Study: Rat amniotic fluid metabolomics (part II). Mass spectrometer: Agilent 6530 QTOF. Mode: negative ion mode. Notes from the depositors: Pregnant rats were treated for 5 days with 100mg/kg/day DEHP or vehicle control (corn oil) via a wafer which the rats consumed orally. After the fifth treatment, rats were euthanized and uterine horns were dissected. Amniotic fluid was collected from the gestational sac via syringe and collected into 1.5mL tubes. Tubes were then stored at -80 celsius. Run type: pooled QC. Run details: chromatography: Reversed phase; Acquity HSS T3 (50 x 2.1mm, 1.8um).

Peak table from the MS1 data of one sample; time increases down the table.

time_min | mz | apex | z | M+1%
0.85 | 389.053 | 2.5e3 | - | -
0.85 | 301.912 | 1.8e3 | - | -
0.85 | 363.025 | 1.8e3 | - | -
0.86 | 331.094 | 2.2e3 | - | -
0.86 | 447.010 | 1.3e3 | - | -
0.86 | 309.965 | 1.2e3 | - | -
0.87 | 332.959 | 1.7e3 | - | -
0.87 | 150.886 | 1.6e3 | - | -
0.87 | 177.039 | 1.6e3 | - | -
0.87 | 88.040 | 1.5e3 | - | -
0.87 | 269.959 | 1.4e3 | - | -
0.87 | 371.014 | 1.3e3 | - | -
0.87 | 324.018 | 1.1e3 | - | -
0.88 | 101.024 | 4.9e3 | - | -
0.88 | 320.062 | 4.8e3 | 1 | 22
0.88 | 229.046 | 4.7e3 | - | -
0.88 | 302.042 | 3.7e3 | - | -
0.88 | 154.918 | 3.6e3 | - | -
0.88 | 68.996 | 2.8e3 | - | -
0.88 | 355.951 | 1.2e3 | - | -
0.88 | 285.066 | 9.9e2 | - | -
0.88 | 117.072 | 9.4e2 | - | -
0.88 | 146.079 | 4.5e3 | - | -
0.88 | 116.034 | 3.8e3 | - | -
0.88 | 225.061 | 2.8e3 | - | -
0.88 | 379.099 | 1.9e3 | - | -
0.88 | 241.047 | 1.9e3 | - | -
0.88 | 479.115 | 1.8e3 | - | -
0.88 | 481.112 | 9.4e2 | - | -
0.89 | 374.117 | 3.0e3 | 1 | 34
0.89 | 248.050 | 2.8e3 | - | -
0.89 | 202.973 | 2.4e3 | - | -
0.89 | 206.003 | 2.2e3 | - | -
0.89 | 165.039 | 2.1e3 | - | -
0.89 | 326.983 | 1.5e3 | - | -
0.89 | 404.018 | 1.4e3 | - | -
0.89 | 443.098 | 1.3e3 | - | -
0.89 | 206.938 | 1.3e3 | - | -
0.89 | 132.868 | 1.1e3 | - | -
0.89 | 164.949 | 1.0e3 | - | -
0.90 | 180.991 | 3.1e3 | - | -
0.90 | 283.051 | 3.1e3 | - | -
0.90 | 257.028 | 2.3e3 | - | -
0.90 | 282.049 | 2.0e3 | - | -
0.90 | 159.029 | 1.5e3 | - | -
0.90 | 142.997 | 1.2e3 | - | -
0.90 | 249.055 | 1.1e3 | - | -
0.90 | 426.147 | 1.0e3 | - | -
0.90 | 216.908 | 9.6e2 | - | -
0.90 | 264.970 | 9.5e2 | - | -
0.91 | 163.059 | 2.7e3 | - | -
0.91 | 289.068 | 1.5e3 | - | -
0.91 | 137.033 | 1.4e3 | - | -
0.91 | 353.945 | 1.3e3 | - | -
0.91 | 418.028 | 1.1e3 | - | -
0.91 | 355.105 | 1.1e3 | - | -
0.91 | 261.061 | 1.0e3 | - | -
0.91 | 182.991 | 9.8e2 | - | -
0.92 | 166.049 | 3.8e3 | - | -
0.92 | 96.961 | 3.6e3 | - | -
0.92 | 316.113 | 2.4e3 | - | -
0.92 | 150.040 | 1.4e3 | - | -
0.92 | 425.139 | 1.1e3 | - | -
0.93 | 297.990 | 2.0e3 | - | -
0.93 | 184.020 | 2.0e3 | - | -
0.93 | 172.962 | 1.5e3 | - | -
0.93 | 232.976 | 1.0e3 | - | -
0.93 | 350.039 | 4.0e3 | - | -
0.93 | 300.014 | 2.6e3 | - | -
0.93 | 71.015 | 2.4e3 | - | -
0.93 | 252.983 | 2.0e3 | - | -
0.96 | 118.997 | 4.4e3 | - | -
0.96 | 243.925 | 3.1e3 | - | -
0.96 | 295.942 | 2.6e3 | - | -
0.96 | 149.002 | 2.4e3 | - | -
0.96 | 270.052 | 2.3e3 | - | -
0.96 | 357.935 | 2.0e3 | - | -
0.96 | 503.032 | 1.6e3 | - | -
0.96 | 231.021 | 1.5e3 | - | -
0.96 | 73.007 | 1.2e3 | - | -
0.96 | 147.946 | 1.1e3 | - | -
0.96 | 433.984 | 1.1e3 | - | -
0.96 | 160.801 | 1.1e3 | - | -
0.97 | 297.940 | 1.8e3 | - | -
0.97 | 69.002 | 1.6e3 | - | -
0.97 | 86.974 | 1.5e3 | - | -
0.97 | 306.896 | 1.5e3 | - | -
0.97 | 411.988 | 1.4e3 | - | -
0.97 | 92.891 | 1.3e3 | - | -
0.97 | 370.977 | 1.2e3 | - | -
0.97 | 123.970 | 1.2e3 | - | -
0.98 | 224.939 | 2.3e3 | - | -
0.98 | 182.974 | 1.2e3 | - | -
0.98 | 355.901 | 1.0e3 | - | -
1.00 | 259.000 | 4.6e3 | - | -
1.00 | 448.993 | 3.7e3 | - | -
1.00 | 272.958 | 3.0e3 | - | -
1.00 | 524.979 | 2.6e3 | - | -
1.00 | 101.024 | 2.4e3 | - | -
1.00 | 144.030 | 2.0e3 | - | -
